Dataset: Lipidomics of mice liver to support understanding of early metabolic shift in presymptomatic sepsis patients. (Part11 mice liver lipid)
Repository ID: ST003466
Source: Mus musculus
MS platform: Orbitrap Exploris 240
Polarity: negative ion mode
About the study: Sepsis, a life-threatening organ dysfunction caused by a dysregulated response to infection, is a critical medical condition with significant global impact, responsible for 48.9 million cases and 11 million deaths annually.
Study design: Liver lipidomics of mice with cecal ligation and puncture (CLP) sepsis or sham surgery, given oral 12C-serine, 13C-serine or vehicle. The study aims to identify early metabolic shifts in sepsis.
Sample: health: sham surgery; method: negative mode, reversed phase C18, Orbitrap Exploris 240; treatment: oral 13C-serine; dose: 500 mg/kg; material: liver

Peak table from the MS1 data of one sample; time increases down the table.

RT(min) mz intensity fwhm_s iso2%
9.48 890.198 2.0e5 11 -
9.48 992.493 1.9e5 13 -
9.48 655.068 1.2e5 10 -
9.48 1008.474 1.1e5 14 -
9.48 889.251 9.9e4 8 63
9.49 856.538 3.7e5 13 -
9.49 795.550 3.3e5 13 -
9.49 1003.524 3.3e5 14 -
9.49 930.521 1.6e5 12 -
9.49 1138.497 1.4e5 12 -
9.49 975.264 1.3e5 10 46
9.49 656.068 9.5e4 8 -
9.49 1032.116 9.3e4 7 -
9.50 980.131 6.1e5 6 104
9.50 1006.124 4.3e5 10 96
9.50 992.165 2.3e5 6 -
9.50 1132.479 1.9e5 14 -
9.50 864.534 1.5e5 13 -
9.50 822.569 1.3e5 12 -
9.50 744.555 8.9e4 10 -
9.51 970.108 6.4e5 8 101
9.51 998.093 2.8e5 10 45
9.51 875.144 2.7e5 14 67
9.51 935.213 2.6e5 10 39
9.51 997.096 2.4e5 10 -
9.51 996.094 2.3e5 10 -
9.51 962.081 2.2e5 3 52
9.51 863.163 1.6e5 13 64
9.51 960.078 1.1e5 8 -
9.51 994.182 1.0e5 6 90
9.51 1048.013 9.0e4 8 -
9.51 750.543 9.0e4 10 -
9.51 1009.479 8.8e4 10 -
9.53 921.150 4.0e5 14 79
9.53 933.215 3.6e5 9 -
9.53 970.202 3.0e5 12 -
9.53 889.197 2.2e5 10 -
9.53 1011.194 1.9e5 11 72
9.53 745.119 8.8e4 8 -
9.53 953.122 8.6e4 14 -
9.54 977.170 5.8e5 10 74
9.54 891.194 1.6e5 12 -
9.54 963.123 1.1e5 6 66
9.55 971.203 3.2e5 9 46
9.55 1037.120 1.6e5 10 94
9.57 980.174 1.6e5 5 -
9.57 1095.218 1.2e5 9 -
9.59 1017.202 1.0e5 6 93
9.61 229.920 1.9e5 3 -
9.61 217.865 1.8e5 3 -
9.61 225.897 1.8e5 3 -
9.62 801.126 1.8e5 12 -
9.62 981.224 1.6e5 12 -
9.62 788.545 1.5e5 10 -
9.62 597.100 9.2e4 10 -
9.63 802.126 1.6e5 11 -
9.65 652.473 4.4e5 8 -
9.65 766.539 2.0e5 11 -
9.65 595.100 2.0e5 10 -
9.66 661.369 2.9e5 7 68
9.66 696.487 1.5e5 7 -
9.66 983.224 1.4e5 10 -
9.66 1059.564 1.2e5 13 -
9.66 654.479 9.3e4 8 -
9.67 1025.160 3.7e5 8 -
9.67 671.398 3.2e5 7 38
9.67 927.517 3.2e5 14 -
9.67 681.427 2.3e5 5 -
9.67 975.525 1.1e5 7 -
9.67 1006.538 1.1e5 16 -
9.67 608.507 9.4e4 7 -
9.67 1115.510 8.9e4 15 -
9.68 574.479 6.2e5 10 17
9.68 990.566 3.9e5 16 -
9.68 595.488 2.0e5 9 -
9.68 939.560 1.7e5 14 -
9.68 925.521 1.4e5 12 -
9.68 596.102 1.3e5 10 -
9.68 992.573 1.1e5 14 -
9.68 536.504 9.6e4 9 -
9.68 1020.500 9.3e4 14 -
9.68 925.588 8.8e4 15 -
9.69 203.087 2.9e5 14 -
9.69 910.484 2.4e5 14 -
9.69 653.477 2.2e5 9 -
9.69 968.571 2.0e5 13 33
9.69 905.523 1.8e5 10 -
9.69 951.233 1.3e5 11 69
9.69 203.074 1.3e5 14 -
9.69 1057.475 1.2e5 17 -
9.69 923.510 1.0e5 10 -
9.69 1004.458 9.5e4 14 -
9.69 988.562 9.1e4 6 -
9.70 988.484 6.3e5 14 -
9.70 1026.161 3.1e5 20 -
9.70 906.557 2.8e5 13 23
9.70 990.494 2.2e5 14 -
9.70 1090.126 1.7e5 8 -
9.70 1120.523 1.7e5 18 -
9.70 928.522 1.5e5 14 -
9.70 1051.459 1.4e5 13 -
9.70 1182.494 1.1e5 18 -
9.70 789.145 1.1e5 6 -
9.70 937.480 9.8e4 6 -
9.71 926.514 5.5e5 14 -
9.71 844.562 5.4e5 13 46
9.71 952.513 2.8e5 10 -
9.71 491.359 2.7e5 10 -
9.71 871.581 2.3e5 14 -
9.71 874.500 2.3e5 12 -
9.71 991.569 2.3e5 15 -
9.71 875.509 2.2e5 11 -
9.71 743.139 1.9e5 10 65
9.71 1118.442 1.6e5 8 -
9.71 297.047 1.6e5 12 -
9.71 878.216 1.5e5 8 34
9.71 201.071 1.4e5 14 -
9.72 1052.535 4.2e5 16 -
9.72 888.505 3.4e5 12 -
9.72 848.497 3.0e5 14 -
9.72 1013.089 2.9e5 8 104
9.72 904.519 2.3e5 14 -
9.72 912.548 2.0e5 15 -
9.72 938.552 1.9e5 13 -
9.72 877.215 1.3e5 8 -
9.72 954.519 1.1e5 7 -
9.72 911.483 1.1e5 13 -
9.72 935.465 1.1e5 10 -
9.72 972.508 1.1e5 14 -
9.73 985.552 5.4e5 14 -
9.73 924.585 3.9e5 12 -
9.73 461.116 2.7e5 9 28
9.73 974.520 1.7e5 14 -
9.73 995.076 1.7e5 12 -
9.73 313.078 1.4e5 15 -
9.73 997.077 1.3e5 12 -
9.73 507.121 1.2e5 5 -
9.74 989.488 3.4e5 14 -
9.74 593.122 2.3e5 9 -
9.74 1056.472 2.1e5 16 -
9.74 594.122 1.7e5 7 -
9.74 492.361 1.1e5 11 -
9.75 995.507 1.2e5 13 -
9.75 1042.511 1.2e5 16 -
9.75 1054.542 1.0e5 15 -
9.76 953.516 1.8e5 12 -
9.76 1121.527 1.1e5 18 -
9.76 936.468 1.0e5 14 -
9.77 235.926 3.1e5 7 -
9.77 239.949 3.0e5 7 -
9.77 215.868 3.0e5 21 -
9.77 225.897 2.3e5 7 -
9.77 1050.454 2.3e5 14 -
9.77 231.932 1.9e5 19 -
9.77 512.166 1.7e5 10 24
9.77 938.472 1.2e5 10 -
9.77 978.460 1.2e5 15 -
9.77 853.534 1.1e5 13 -
9.77 421.226 1.1e5 20 -
9.77 241.946 1.0e5 5 -
9.77 522.195 1.0e5 7 -
9.77 1016.566 9.7e4 15 -
9.77 1124.460 9.3e4 18 -
9.77 977.470 9.0e4 10 -
9.79 893.154 3.5e5 16 89
9.79 1114.507 1.6e5 16 -
9.79 942.486 1.3e5 13 -
9.79 809.101 1.3e5 5 -
9.79 914.550 1.1e5 15 -
9.79 916.485 8.7e4 16 -
9.80 994.501 1.3e5 16 -
9.80 998.076 9.8e4 14 -
9.80 897.153 9.6e4 12 -
9.81 249.978 4.0e5 7 -
9.81 992.073 2.0e5 7 82
9.81 229.874 1.6e5 12 -
9.81 217.866 1.6e5 21 -
9.81 1058.042 1.4e5 8 -
9.81 239.903 1.1e5 20 -
9.81 352.853 1.1e5 8 -
9.81 980.537 9.1e4 14 -
9.82 808.102 2.4e5 11 -
9.82 504.135 1.2e5 19 -
9.83 816.554 3.4e5 10 -
9.83 231.918 1.1e5 12 -
9.84 1037.119 3.7e5 8 68
9.85 977.152 2.0e5 8 101
9.85 948.593 9.3e4 12 -
9.86 880.606 6.6e5 11 21
9.86 963.119 5.3e5 8 75
9.86 1071.167 3.2e5 9 88
9.86 1048.012 2.1e5 7 45
9.86 502.138 1.7e5 20 -
9.86 982.044 1.5e5 7 103
9.86 1056.044 1.4e5 7 -
9.86 1047.014 1.4e5 5 -
9.86 263.889 1.1e5 18 -
9.86 986.044 1.0e5 8 63
9.86 1075.164 9.6e4 10 -
9.86 494.106 9.5e4 16 -
